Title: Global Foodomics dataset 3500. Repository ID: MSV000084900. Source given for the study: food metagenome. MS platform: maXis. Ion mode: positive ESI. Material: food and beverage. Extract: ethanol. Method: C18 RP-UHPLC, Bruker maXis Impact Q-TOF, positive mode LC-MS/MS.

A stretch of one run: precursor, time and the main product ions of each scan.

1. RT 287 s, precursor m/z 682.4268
m/e, intensity
86.0969, 650
183.1485, 435
185.1649, 999
211.1440, 386
213.1594, 516
231.1701, 893
404.7268, 370
510.8016, 764
511.3033, 520
567.3456, 427

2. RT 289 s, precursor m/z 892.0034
m/e, intensity
136.0752, 475
169.1330, 214
181.0977, 441
183.1486, 207
292.1288, 999
342.2394, 374
421.1722, 686
681.4200, 271
681.9192, 219
892.0012, 718

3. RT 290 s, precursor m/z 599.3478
m/e, intensity
120.0798, 176
169.1330, 197
197.1284, 219
217.1326, 260
230.1140, 332
296.1953, 326
331.1615, 204
376.2230, 327
473.2769, 999
474.2808, 327

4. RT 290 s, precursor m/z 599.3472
m/e, intensity
169.1345, 182
197.1292, 444
217.1346, 213
230.1136, 457
245.1280, 169
279.1712, 177
296.1986, 250
331.1624, 209
376.2213, 298
473.2758, 999

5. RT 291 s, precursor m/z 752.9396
m/e, intensity
136.0752, 37
183.1483, 53
195.1139, 36
211.1445, 45
263.1390, 348
264.1404, 72
360.1917, 999
361.1926, 258
638.3517, 50
751.4320, 72

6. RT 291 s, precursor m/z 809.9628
m/e, intensity
136.0774, 46
200.1391, 97
201.1272, 41
228.1330, 52
263.1386, 320
264.1431, 100
360.1916, 999
361.1978, 234
638.3504, 89
639.3512, 41

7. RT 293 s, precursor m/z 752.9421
m/e, intensity
126.0552, 44
263.1381, 431
264.1409, 62
308.1986, 50
360.1914, 999
361.1948, 250
362.1972, 46
409.2440, 41
638.3488, 44
751.4302, 64

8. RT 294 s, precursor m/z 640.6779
m/e, intensity
119.0483, 105
136.0755, 999
137.0784, 132
147.0440, 79
169.1317, 92
181.0966, 314
197.1313, 73
202.0858, 58
275.1028, 74
292.1297, 296

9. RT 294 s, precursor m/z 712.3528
m/e, intensity
129.0995, 113
209.0938, 93
217.1338, 248
226.1559, 234
230.1120, 97
245.1231, 154
263.1377, 999
264.1392, 185
301.1214, 189
389.2155, 147

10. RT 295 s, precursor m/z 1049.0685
m/e, intensity
136.0757, 945
292.1290, 583
330.2015, 999
491.2520, 640
567.2933, 395
641.3851, 588
680.3401, 346
680.8406, 338
735.3699, 788
1049.0688, 348

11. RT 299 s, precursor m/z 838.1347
m/e, intensity
226.1188, 109
245.1126, 999
340.1609, 125
342.1778, 113
453.2465, 191
455.2652, 158
583.3254, 306
584.3327, 151
653.3623, 194
827.4279, 133

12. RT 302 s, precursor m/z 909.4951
m/e, intensity
217.1335, 93
235.1441, 115
245.1136, 999
246.1169, 136
342.1815, 152
455.2648, 164
583.3247, 354
584.3272, 120
638.3522, 122
827.4290, 171

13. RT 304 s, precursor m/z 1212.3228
m/e, intensity
245.1130, 999
246.1160, 113
342.1808, 61
373.1723, 65
455.2650, 117
583.3241, 450
584.3272, 148
827.4292, 212
828.4325, 86
1032.6080, 74

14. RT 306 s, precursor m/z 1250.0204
m/e, intensity
245.1134, 999
246.1164, 125
344.1829, 120
455.2652, 122
583.3254, 503
584.3277, 180
827.4316, 274
828.4340, 125
944.5098, 74
1032.6115, 101

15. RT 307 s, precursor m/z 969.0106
m/e, intensity
173.1283, 473
201.1234, 989
217.1337, 166
245.1139, 613
300.1920, 999
301.1951, 168
340.1622, 218
463.2554, 230
948.9958, 211
949.4966, 248

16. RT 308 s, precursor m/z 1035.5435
m/e, intensity
120.0815, 192
323.1725, 436
392.1929, 529
395.2353, 149
410.2038, 330
491.2618, 347
509.2729, 150
526.2709, 175
640.3681, 999
641.3731, 346

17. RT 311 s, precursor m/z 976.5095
m/e, intensity
136.0762, 659
217.1336, 737
227.1025, 274
235.1443, 999
245.1279, 544
263.1385, 606
340.1620, 477
475.2234, 437
710.0343, 356
710.3697, 280

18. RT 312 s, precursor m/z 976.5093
m/e, intensity
136.0751, 761
217.1332, 669
227.1021, 294
235.1441, 999
245.1276, 499
263.1383, 629
340.1618, 412
475.2228, 516
700.3566, 332
710.0305, 354

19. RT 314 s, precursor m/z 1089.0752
m/e, intensity
120.0806, 315
219.1344, 344
323.1711, 705
392.1933, 999
410.2034, 622
411.2081, 295
491.2610, 721
640.3689, 831
641.3715, 348
840.4828, 382

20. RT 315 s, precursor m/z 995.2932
m/e, intensity
213.1603, 359
227.1021, 699
296.1966, 286
326.1700, 532
342.1826, 293
455.2665, 375
475.2231, 990
583.3242, 999
584.3288, 383
638.3506, 438

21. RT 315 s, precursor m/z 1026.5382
m/e, intensity
136.0757, 131
173.1277, 335
201.1237, 825
217.1333, 130
227.1027, 194
300.1920, 999
301.1937, 186
340.1609, 165
463.2560, 245
475.2210, 328

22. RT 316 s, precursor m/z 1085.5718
m/e, intensity
120.0811, 259
219.1354, 248
323.1712, 633
392.1935, 999
395.2275, 260
410.2036, 562
491.2641, 658
509.2720, 265
640.3707, 426
840.4833, 544

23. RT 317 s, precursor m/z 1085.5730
m/e, intensity
120.0813, 367
219.1356, 411
323.1711, 639
392.1940, 999
410.2045, 608
491.2622, 652
509.2728, 331
640.3676, 304
840.4807, 659
841.4854, 288

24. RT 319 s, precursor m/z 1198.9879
m/e, intensity
245.1141, 999
246.1179, 116
455.2660, 148
583.3224, 487
584.3267, 164
638.3311, 241
639.3295, 155
827.4250, 285
828.4367, 136
882.4395, 173

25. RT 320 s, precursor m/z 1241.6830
m/e, intensity
245.1129, 995
441.3076, 470
475.2234, 550
583.3245, 999
730.9549, 470
827.4298, 487
864.4541, 605
1131.5768, 572
1151.6975, 473
1241.6842, 459

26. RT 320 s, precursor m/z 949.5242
m/e, intensity
201.1222, 122
245.1138, 999
300.1925, 190
340.1610, 138
342.1812, 114
455.2672, 120
583.3233, 333
584.3256, 108
638.3484, 107
827.4257, 144

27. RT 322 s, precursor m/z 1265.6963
m/e, intensity
245.1131, 999
246.1171, 112
455.2678, 121
583.3240, 501
584.3266, 145
638.3528, 116
827.4301, 344
828.4299, 162
1032.6086, 143
1033.6107, 106

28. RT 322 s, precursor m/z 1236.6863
m/e, intensity
227.1022, 349
245.1144, 939
340.1642, 280
344.1823, 619
455.2651, 263
583.3256, 999
584.3265, 364
638.3511, 224
827.4278, 346
1032.6118, 239

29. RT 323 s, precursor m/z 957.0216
m/e, intensity
227.1028, 688
326.1710, 475
340.1617, 702
342.1811, 292
453.2439, 282
455.2662, 380
475.2228, 917
583.3237, 999
584.3273, 311
638.3505, 399

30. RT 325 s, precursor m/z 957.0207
m/e, intensity
227.1027, 674
249.1265, 302
326.1707, 461
340.1610, 542
453.2447, 314
455.2641, 330
475.2222, 999
583.3243, 924
584.3280, 339
638.3503, 377

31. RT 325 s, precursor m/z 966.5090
m/e, intensity
217.1334, 485
226.1186, 490
227.1026, 832
235.1434, 520
245.1285, 563
263.1387, 452
326.1703, 480
340.1631, 999
475.2236, 990
583.3259, 559

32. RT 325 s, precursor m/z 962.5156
m/e, intensity
226.1184, 408
227.1023, 859
235.1444, 376
245.1276, 365
326.1718, 599
340.1621, 981
365.2177, 397
453.2449, 488
475.2221, 999
583.3265, 785

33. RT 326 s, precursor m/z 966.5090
m/e, intensity
136.0760, 430
227.1035, 793
235.1447, 497
245.1275, 390
263.1357, 474
326.1729, 467
340.1616, 999
453.2467, 463
475.2254, 809
583.3255, 628

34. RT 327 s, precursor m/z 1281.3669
m/e, intensity
227.1028, 330
326.1721, 348
340.1634, 179
455.2648, 176
475.2232, 999
476.2249, 258
583.3253, 546
584.3255, 247
638.3508, 244
1057.5411, 278

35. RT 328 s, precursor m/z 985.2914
m/e, intensity
227.1035, 699
326.1716, 490
340.1629, 548
342.1821, 255
453.2468, 365
455.2634, 288
475.2224, 954
583.3243, 999
584.3268, 391
638.3522, 257

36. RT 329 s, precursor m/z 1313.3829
m/e, intensity
227.1025, 264
326.1707, 297
475.2231, 999
476.2260, 226
583.3243, 611
584.3272, 218
638.3517, 216
1032.6080, 230
1057.5393, 390
1058.5431, 247

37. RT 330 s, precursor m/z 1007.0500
m/e, intensity
227.1028, 679
249.1279, 300
300.1921, 667
326.1709, 615
340.1617, 485
453.2455, 432
475.2215, 999
583.3249, 836
584.3259, 344
638.3521, 345

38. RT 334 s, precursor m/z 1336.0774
m/e, intensity
227.1019, 354
233.0953, 572
326.1710, 485
457.2664, 999
475.2235, 393
491.2600, 325
583.3253, 928
840.4790, 671
841.4862, 451
1039.5797, 417

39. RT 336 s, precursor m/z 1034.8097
m/e, intensity
227.1034, 485
326.1730, 383
365.2160, 231
383.2288, 435
411.2251, 999
412.2231, 247
475.2219, 693
574.2892, 488
583.3264, 590
1032.6117, 235

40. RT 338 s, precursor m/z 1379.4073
m/e, intensity
227.1021, 341
326.1717, 464
411.2237, 615
475.2227, 999
574.2871, 543
583.3265, 737
584.3268, 308
1032.6132, 305
1057.5457, 535
1058.5428, 348

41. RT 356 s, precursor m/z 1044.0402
m/e, intensity
227.1034, 787
245.1281, 269
265.1562, 267
326.1720, 601
471.2254, 308
491.2510, 999
492.2554, 345
735.3702, 522
736.3792, 215
806.4074, 290

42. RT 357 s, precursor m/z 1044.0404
m/e, intensity
227.1023, 931
265.1552, 260
326.1729, 744
471.2252, 372
491.2476, 999
492.2516, 242
570.2915, 248
735.3723, 349
736.3710, 241
806.4187, 228

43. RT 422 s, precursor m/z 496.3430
m/e, intensity
86.0991, 49
104.1074, 166
124.9979, 51
184.0730, 999
185.0767, 97
313.2746, 68
496.3439, 176

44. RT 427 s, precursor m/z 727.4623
m/e, intensity
727.3449, 19
727.4613, 999

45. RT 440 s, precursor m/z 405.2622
m/e, intensity
283.2636, 125
284.2668, 33
293.1304, 19
405.2634, 999

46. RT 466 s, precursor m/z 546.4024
m/e, intensity
89.0613, 517
121.0642, 216
133.0863, 837
147.0786, 232
165.0902, 576
177.1131, 389
247.2069, 999
291.2331, 621
292.2329, 297
403.2339, 488

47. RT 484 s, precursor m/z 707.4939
m/e, intensity
133.0842, 29
707.4943, 999

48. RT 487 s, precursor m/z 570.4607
m/e, intensity
89.0612, 672
133.0851, 999
177.1028, 220
371.2306, 710
372.2311, 233

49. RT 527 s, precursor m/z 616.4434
m/e, intensity
115.0749, 999
247.2085, 150
393.9722, 278
413.9786, 170
455.9877, 301
476.0012, 222
477.9809, 230
540.0090, 949
558.0219, 301
616.4484, 160

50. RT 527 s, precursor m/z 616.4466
m/e, intensity
115.0751, 773
247.2058, 122
291.9356, 125
393.9702, 315
413.9842, 168
455.9889, 223
475.9957, 193
477.9893, 456
540.0067, 999
558.0194, 422

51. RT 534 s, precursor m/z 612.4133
m/e, intensity
612.4164, 999
612.8221, 49

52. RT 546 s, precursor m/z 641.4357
m/e, intensity
184.8908, 36
639.4179, 64
641.4387, 999

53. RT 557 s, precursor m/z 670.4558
m/e, intensity
117.0937, 45
622.0276, 54
667.4037, 103
670.4560, 999

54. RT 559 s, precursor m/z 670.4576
m/e, intensity
667.3983, 75
668.4068, 55
670.4588, 999

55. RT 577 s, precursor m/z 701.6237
m/e, intensity
384.3258, 999
385.3292, 532
401.3543, 733
402.3579, 195
665.6042, 355
666.6061, 278
698.4734, 378
698.9776, 309
699.4762, 579
699.9803, 383

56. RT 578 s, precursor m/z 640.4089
m/e, intensity
87.0448, 44
617.4046, 91
617.9061, 39
640.4102, 999

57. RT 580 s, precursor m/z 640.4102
m/e, intensity
617.4074, 92
617.9072, 82
640.4086, 999

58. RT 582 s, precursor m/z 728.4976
m/e, intensity
186.1278, 29
728.5010, 999

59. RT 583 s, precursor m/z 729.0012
m/e, intensity
563.3776, 31
727.4726, 37
729.0019, 999

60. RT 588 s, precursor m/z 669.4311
m/e, intensity
87.0449, 60
623.4218, 40
646.4230, 84
646.9294, 39
667.4049, 96
669.4316, 999

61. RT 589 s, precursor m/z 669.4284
m/e, intensity
87.0442, 64
646.4286, 80
646.9268, 33
667.4027, 60
669.4292, 999

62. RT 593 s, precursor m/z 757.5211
m/e, intensity
184.0718, 72
505.3365, 33
755.4589, 98
757.5205, 999

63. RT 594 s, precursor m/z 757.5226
m/e, intensity
175.1377, 19
184.0757, 28
563.3798, 16
755.4579, 50
757.5209, 999

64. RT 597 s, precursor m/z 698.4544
m/e, intensity
675.4503, 66
675.9456, 31
676.4564, 39
698.4519, 999

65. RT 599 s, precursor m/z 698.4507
m/e, intensity
87.0459, 23
203.1301, 23
475.2845, 30
675.4481, 96
675.9551, 61
676.4551, 30
698.4515, 999

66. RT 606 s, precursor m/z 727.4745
m/e, intensity
157.1272, 25
475.2937, 36
704.4729, 66
704.9816, 29
727.4744, 999

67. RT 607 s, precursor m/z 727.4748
m/e, intensity
87.0449, 24
417.2480, 19
704.4772, 53
704.9653, 43
705.4720, 37
725.4306, 18
727.4728, 999

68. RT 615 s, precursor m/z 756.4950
m/e, intensity
184.0770, 30
733.9957, 47
756.4921, 999

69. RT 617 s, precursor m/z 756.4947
m/e, intensity
87.0433, 19
184.0766, 14
533.3319, 16
591.3781, 24
733.4942, 51
734.4838, 20
756.4928, 999

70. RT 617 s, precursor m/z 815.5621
m/e, intensity
117.0902, 15
175.1303, 18
184.0750, 38
447.2943, 16
505.3394, 21
621.4327, 23
680.4764, 16
795.5537, 17
815.5607, 999

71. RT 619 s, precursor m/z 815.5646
m/e, intensity
184.0765, 13
233.1744, 16
337.1024, 15
389.2498, 15
447.2934, 23
505.3447, 13
563.3790, 12
621.4249, 15
679.4606, 12
815.5627, 999

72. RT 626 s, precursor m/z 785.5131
m/e, intensity
87.0456, 26
184.0733, 38
418.2538, 17
591.3707, 29
649.4164, 16
762.5071, 29
763.0146, 29
783.0516, 16
785.5148, 999

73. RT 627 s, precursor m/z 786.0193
m/e, intensity
284.8153, 24
476.2885, 18
533.3224, 17
591.3760, 15
649.4197, 21
707.4639, 17
762.5162, 42
763.0150, 19
763.5026, 25
786.0153, 999

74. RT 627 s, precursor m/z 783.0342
m/e, intensity
87.0463, 814
184.0731, 388
417.2500, 719
533.3318, 710
591.3796, 459
762.5073, 980
763.0151, 999
763.5219, 753

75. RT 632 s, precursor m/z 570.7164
m/e, intensity
570.0422, 40
570.3833, 45
570.7174, 794
571.0517, 999

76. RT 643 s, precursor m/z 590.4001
m/e, intensity
587.5500, 112
588.5618, 43
590.4003, 999

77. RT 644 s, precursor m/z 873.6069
m/e, intensity
157.1004, 12
186.1260, 22
190.9002, 15
389.2506, 13
447.2940, 12
505.3401, 20
563.3907, 11
621.4285, 22
873.6034, 999

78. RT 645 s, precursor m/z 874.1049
m/e, intensity
157.1232, 30
244.1655, 15
389.2611, 16
505.3396, 12
563.3771, 18
621.4210, 27
679.4559, 16
737.5054, 15
872.5932, 73
874.1049, 999

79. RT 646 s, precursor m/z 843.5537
m/e, intensity
87.0436, 22
417.2414, 21
475.2865, 37
533.3324, 25
591.3745, 21
649.4171, 24
675.5602, 25
707.4515, 18
841.0815, 25
843.5568, 999

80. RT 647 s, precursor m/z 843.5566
m/e, intensity
87.0443, 17
200.1224, 15
475.2909, 22
533.3239, 21
649.4028, 15
675.5546, 24
707.4564, 20
765.4944, 26
841.5790, 16
843.5563, 999

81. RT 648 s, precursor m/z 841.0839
m/e, intensity
157.1246, 590
417.2505, 544
475.2909, 999
533.3354, 864
649.4213, 742
675.5425, 639
707.4678, 693
820.5565, 846
821.0500, 891
821.5537, 522

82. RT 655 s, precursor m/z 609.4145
m/e, intensity
117.0910, 44
467.3077, 39
607.5222, 49
609.4114, 999

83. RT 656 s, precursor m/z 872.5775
m/e, intensity
99.0807, 24
417.2445, 23
475.2895, 21
533.3271, 23
591.3749, 18
649.4107, 29
707.4573, 27
849.5768, 18
870.1042, 19
872.5782, 999

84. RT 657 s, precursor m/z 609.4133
m/e, intensity
280.2688, 21
297.2944, 18
389.2555, 48
438.2881, 18
447.2955, 23
607.5197, 24
609.4144, 999

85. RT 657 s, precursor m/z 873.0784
m/e, intensity
157.1216, 21
200.1222, 26
475.2954, 21
533.3310, 26
591.3742, 38
649.4113, 27
707.4542, 25
765.4985, 24
823.5408, 26
873.0800, 999

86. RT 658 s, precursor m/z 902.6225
m/e, intensity
157.1019, 16
186.1216, 20
389.2588, 15
447.2898, 18
505.3265, 20
563.3711, 17
621.4199, 24
679.4598, 15
737.5098, 20
902.6234, 999

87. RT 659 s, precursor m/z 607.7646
m/e, intensity
117.0904, 577
282.3173, 516
400.2525, 724
438.2913, 583
447.2955, 557
505.3290, 999
525.8517, 691
554.8963, 523
604.4235, 597
605.4307, 718

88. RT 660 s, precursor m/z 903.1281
m/e, intensity
215.1439, 13
447.2950, 20
505.3268, 14
563.3732, 30
621.4182, 29
679.4576, 17
737.5042, 20
853.5911, 13
901.6092, 54
903.1263, 999

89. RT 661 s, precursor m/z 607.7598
m/e, intensity
282.3154, 956
313.2051, 999
380.2450, 945
409.2780, 870
604.4590, 817
605.4233, 945

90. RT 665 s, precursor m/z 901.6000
m/e, intensity
87.0445, 23
157.1217, 27
417.2476, 21
475.2844, 37
533.3351, 20
707.4602, 18
823.5369, 25
899.1185, 25
899.6150, 25
901.5982, 999

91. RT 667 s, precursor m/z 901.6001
m/e, intensity
87.0444, 22
417.2475, 23
475.2919, 38
533.3276, 21
649.4238, 27
707.4583, 23
765.4974, 20
899.1216, 20
899.6306, 21
901.5981, 999

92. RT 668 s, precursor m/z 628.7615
m/e, intensity
380.2567, 23
447.3066, 24
505.3291, 30
625.3817, 24
628.7593, 999

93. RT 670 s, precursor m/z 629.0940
m/e, intensity
117.0923, 15
186.1246, 18
380.2384, 17
380.7402, 16
505.3397, 14
525.3475, 17
626.3885, 19
629.0949, 999

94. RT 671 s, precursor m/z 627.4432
m/e, intensity
389.2546, 321
409.2636, 182
447.3035, 160
467.3109, 158
563.3853, 287
621.4146, 205
624.0341, 999
624.3862, 332
625.3056, 215
625.3952, 281

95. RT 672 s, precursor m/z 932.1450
m/e, intensity
233.1758, 16
389.2532, 26
447.2983, 15
505.3333, 17
563.3762, 26
737.4957, 19
795.5629, 16
853.5870, 16
930.6297, 92
932.1491, 999

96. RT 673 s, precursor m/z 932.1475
m/e, intensity
157.1029, 22
447.2905, 21
563.3839, 28
621.4297, 22
679.4633, 17
795.5484, 20
796.5449, 22
853.5997, 20
930.6207, 187
932.1473, 999

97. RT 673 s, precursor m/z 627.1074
m/e, intensity
409.2690, 157
438.2893, 161
447.2957, 170
505.3360, 247
542.0104, 161
621.4233, 167
623.0371, 171
624.0349, 999
624.3853, 188
625.3907, 176

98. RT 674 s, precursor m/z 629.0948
m/e, intensity
215.1457, 13
351.2195, 12
380.2458, 13
438.7938, 15
447.3013, 21
467.3008, 16
505.3396, 27
563.3843, 24
621.4244, 17
629.0959, 999

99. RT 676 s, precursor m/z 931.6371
m/e, intensity
533.3323, 17
591.3700, 21
649.4097, 21
707.4491, 15
765.4944, 16
795.5449, 16
823.5552, 17
928.1460, 16
929.1513, 22
931.6360, 999

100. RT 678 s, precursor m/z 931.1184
m/e, intensity
87.0454, 24
99.0823, 16
475.2932, 39
533.3408, 21
649.4189, 21
707.4503, 21
765.5046, 40
928.1428, 17
928.6432, 23
931.1199, 999
